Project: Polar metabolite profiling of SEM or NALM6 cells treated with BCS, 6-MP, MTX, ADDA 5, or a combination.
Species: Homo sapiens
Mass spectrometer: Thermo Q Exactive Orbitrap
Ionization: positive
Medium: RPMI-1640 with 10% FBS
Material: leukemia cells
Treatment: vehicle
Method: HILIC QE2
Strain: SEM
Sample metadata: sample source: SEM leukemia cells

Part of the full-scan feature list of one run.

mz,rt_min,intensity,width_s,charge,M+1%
190.098,2.52,2.6e6,15,-,-
168.079,2.52,2.6e6,15,1,8
377.095,2.55,5.4e6,19,1,19
135.055,2.55,1.3e6,19,1,16
167.089,2.57,2.0e6,13,-,-
169.097,2.60,9.1e6,16,1,11
351.082,2.65,4.2e6,31,-,-
212.095,2.65,3.0e6,104,-,-
366.075,2.67,1.6e7,29,1,17
388.057,2.67,1.5e6,29,-,-
323.087,2.69,1.1e7,32,1,16
197.092,2.69,4.9e6,31,-,-
151.096,2.69,3.5e6,15,1,7
554.107,2.69,3.1e6,47,-,-
170.045,2.72,3.7e6,16,-,-
229.071,2.72,1.8e6,15,-,-
251.102,2.74,4.6e6,22,1,14
186.076,2.74,2.2e6,44,1,10
95.060,2.74,2.0e6,12,-,-
283.092,2.74,1.3e6,18,-,-
124.063,2.77,7.1e6,18,1,8
294.054,2.77,4.2e6,26,1,15
188.055,2.77,1.7e6,19,-,-
225.087,2.77,1.5e6,24,-,-
111.055,2.84,2.0e6,15,-,-
79.021,2.92,1.7e7,4,-,-
166.098,2.96,4.4e7,9,-,-
79.021,2.96,3.7e7,6,-,-
137.071,2.96,9.9e6,37,-,-
256.093,2.96,6.6e6,21,1,12
155.082,2.99,2.5e7,18,1,8
102.055,2.99,1.2e7,12,1,4
183.077,2.99,1.0e7,10,1,10
227.066,2.99,3.8e6,28,1,9
201.087,2.99,3.4e6,10,1,9
212.055,2.99,2.8e6,31,1,10
417.020,3.01,2.1e6,25,1,21
81.017,3.01,1.9e6,16,-,-
190.098,3.04,4.5e6,29,1,10
123.055,3.04,4.0e6,15,1,6
83.060,3.04,2.6e6,16,-,-
166.098,3.06,5.0e7,22,1,9
290.087,3.06,8.3e6,18,1,12
79.021,3.09,3.5e7,10,1,2
341.043,3.09,3.0e6,21,1,14
200.055,3.09,2.6e6,18,1,9
396.085,3.11,2.1e6,31,1,19
271.092,3.11,1.6e6,26,1,16
192.087,3.16,2.2e6,15,1,9
141.066,3.19,1.6e6,21,-,-
313.103,3.21,9.9e6,18,1,14
340.113,3.21,4.0e6,35,-,-
445.109,3.33,4.2e6,45,1,20
232.081,3.33,4.1e6,22,1,9
373.124,3.33,3.3e6,35,1,17
118.086,3.33,2.9e6,104,-,-
136.087,3.33,2.1e6,26,1,9
127.039,3.36,2.0e6,19,-,-
113.071,3.38,2.3e6,12,-,-
139.087,3.40,1.7e6,17,-,-
207.074,3.43,1.9e6,19,1,12
329.097,3.43,1.4e6,17,-,-
185.092,3.48,1.7e8,20,1,9
120.068,3.48,1.4e6,19,-,-
288.071,3.50,1.7e6,17,-,-
111.055,3.50,1.3e6,20,-,-
290.087,3.53,2.0e7,17,1,12
170.081,3.53,4.1e6,16,1,10
193.078,3.53,1.9e6,16,1,9
306.082,3.53,1.7e6,17,1,12
232.154,3.53,1.6e6,23,1,14
202.071,3.55,1.6e6,35,1,10
878.877,3.55,1.4e6,20,1,41
279.058,3.57,1.4e6,38,1,13
113.071,3.65,7.0e7,16,1,6
95.060,3.65,1.2e7,16,1,5
165.066,3.65,1.8e6,25,1,11
359.108,3.67,5.2e6,22,1,16
143.082,3.67,2.8e6,7,-,-
873.921,3.67,2.3e6,36,1,37
260.113,3.67,1.4e6,23,1,14
450.933,3.69,8.0e6,27,1,16
195.077,3.69,5.6e6,36,-,-
127.087,3.69,1.8e6,26,1,8
466.907,3.69,1.3e6,29,-,-
477.950,3.72,1.1e7,61,-,-
171.076,3.72,2.7e6,33,-,-
341.097,3.72,1.5e6,51,-,-
168.066,3.74,2.2e6,26,1,11
174.076,3.74,1.8e6,48,1,11
243.097,3.79,2.3e6,38,1,14
479.945,3.79,2.1e6,55,-,-
143.082,3.82,4.3e6,19,-,-
478.953,3.84,1.8e6,61,-,-
213.087,3.89,9.4e6,68,-,-
324.017,3.89,1.6e6,22,1,14
342.027,3.89,1.4e6,22,-,-
196.061,3.91,1.6e6,30,1,10
271.092,3.91,1.5e6,23,-,-
230.066,3.94,2.2e6,22,-,-
